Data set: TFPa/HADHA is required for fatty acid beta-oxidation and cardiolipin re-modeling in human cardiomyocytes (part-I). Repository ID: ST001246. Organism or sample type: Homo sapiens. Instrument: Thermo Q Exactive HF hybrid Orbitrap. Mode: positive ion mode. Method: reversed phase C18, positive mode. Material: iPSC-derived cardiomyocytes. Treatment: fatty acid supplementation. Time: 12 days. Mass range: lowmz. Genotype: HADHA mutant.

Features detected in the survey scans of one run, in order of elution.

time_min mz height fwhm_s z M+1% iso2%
10.58 238.462 4.3e5 6 - - -
10.58 973.763 6.6e5 4 - - -
10.58 1015.745 3.3e5 4 - - -
10.60 125.107 6.1e5 16 - - -
10.60 368.270 2.7e5 4 - - -
10.61 413.266 3.4e5 4 - - -
10.62 983.803 1.9e6 6 1 55 20
10.62 935.825 6.5e5 6 - - -
10.62 961.838 2.7e5 3 - - -
10.62 963.715 2.1e5 3 - - -
10.62 302.144 2.1e5 5 - - -
10.62 214.085 2.4e6 4 - - -
10.62 216.095 8.6e5 12 - - -
10.63 214.074 4.3e5 5 - - -
10.63 338.233 3.9e5 5 - - -
10.63 130.165 2.9e5 3 - - -
10.64 301.141 1.3e6 6 - - -
10.64 934.824 7.6e5 9 - - -
10.64 265.143 3.2e5 6 - - -
10.65 1048.927 9.2e5 7 1 76 35
10.65 211.193 5.8e5 14 - - -
10.65 279.177 2.6e5 4 - - -
10.65 999.767 2.6e5 4 - - -
10.65 194.117 2.5e5 5 - - -
10.65 244.708 2.2e5 5 - - -
10.65 479.392 1.3e6 22 - - -
10.65 225.209 4.2e5 4 - - -
10.65 232.202 2.8e5 4 - - -
10.66 279.152 6.9e5 6 - - -
10.66 887.745 4.5e5 3 1 78 -
10.66 599.504 3.1e5 3 - - -
10.66 213.191 2.6e5 5 - - -
10.67 447.347 3.1e5 3 - - -
10.67 913.763 2.6e5 4 1 82 -
10.67 131.156 2.4e5 4 - - -
10.67 914.817 2.7e6 5 1 57 19
10.67 856.778 2.3e6 4 1 71 47
10.67 829.725 1.6e6 4 1 48 -
10.67 967.846 3.3e5 1 - - -
10.68 908.861 1.3e6 5 1 51 -
10.68 129.102 8.4e5 20 - - -
10.68 304.214 5.5e5 4 - - -
10.68 625.519 5.0e5 4 - - -
10.69 892.830 5.5e5 2 - - -
10.69 891.813 7.0e5 5 - - -
10.69 206.189 5.2e5 4 - - -
10.69 213.194 4.4e5 5 - - -
10.69 206.440 2.6e5 4 - - -
10.70 551.503 2.5e6 4 - - -
10.70 854.799 2.1e6 5 - - -
10.70 940.831 1.9e6 6 1 70 31
10.71 907.849 1.2e6 4 - - -
10.71 832.774 9.2e5 5 1 55 -
10.71 206.194 3.6e5 4 - - -
10.72 212.699 1.9e6 4 2 17 -
10.72 212.943 1.8e6 5 - - -
10.72 962.903 1.5e6 6 - - -
10.72 212.950 1.2e6 4 - - -
10.72 917.828 1.0e6 5 1 87 -
10.72 219.447 3.3e6 6 - - -
10.72 219.203 3.1e6 6 - - -
10.72 212.692 3.0e6 5 - - -
10.72 603.534 2.2e6 5 1 55 -
10.72 932.861 2.0e6 6 - - -
10.72 219.454 1.9e6 5 - - -
10.72 304.209 1.3e6 4 - - -
10.72 236.167 1.0e6 8 - - -
10.72 552.507 9.8e5 3 - - -
10.72 897.730 8.9e5 5 - - -
10.72 845.913 3.9e5 3 - - -
10.72 279.150 3.6e5 3 - - -
10.72 186.063 2.8e5 7 - - -
10.73 1009.819 6.4e5 5 - - -
10.74 219.704 6.8e5 4 - - -
10.74 898.732 5.4e5 3 - - -
10.75 188.054 8.6e5 7 - - -
10.77 225.951 2.2e6 5 - - -
10.77 225.707 2.1e6 5 2 21 -
10.77 958.878 1.7e6 5 1 63 -
10.77 225.958 1.3e6 5 - - -
10.77 933.866 1.2e6 7 - - -
10.77 694.649 9.6e5 2 1 50 -
10.77 944.856 7.7e5 2 1 55 -
10.77 888.800 2.8e5 3 - - -
10.77 605.549 2.7e5 3 - - -
10.77 575.504 2.6e5 4 - - -
10.78 1030.879 2.3e6 9 1 86 -
10.78 832.775 1.4e6 6 - - -
10.78 943.844 7.6e5 2 - - -
10.78 923.745 6.9e5 4 - - -
10.78 279.152 5.3e5 4 - - -
10.78 931.780 3.9e5 1 - - -
10.79 214.099 7.0e5 4 - - -
10.80 214.102 1.1e6 4 - - -
10.80 924.748 4.5e5 5 - - -
10.80 966.848 4.4e5 9 - - -
10.80 213.229 2.8e5 4 - - -
10.81 858.791 2.9e6 6 1 59 -
10.81 833.779 8.4e5 5 - - -
10.81 216.095 8.0e5 19 - - -
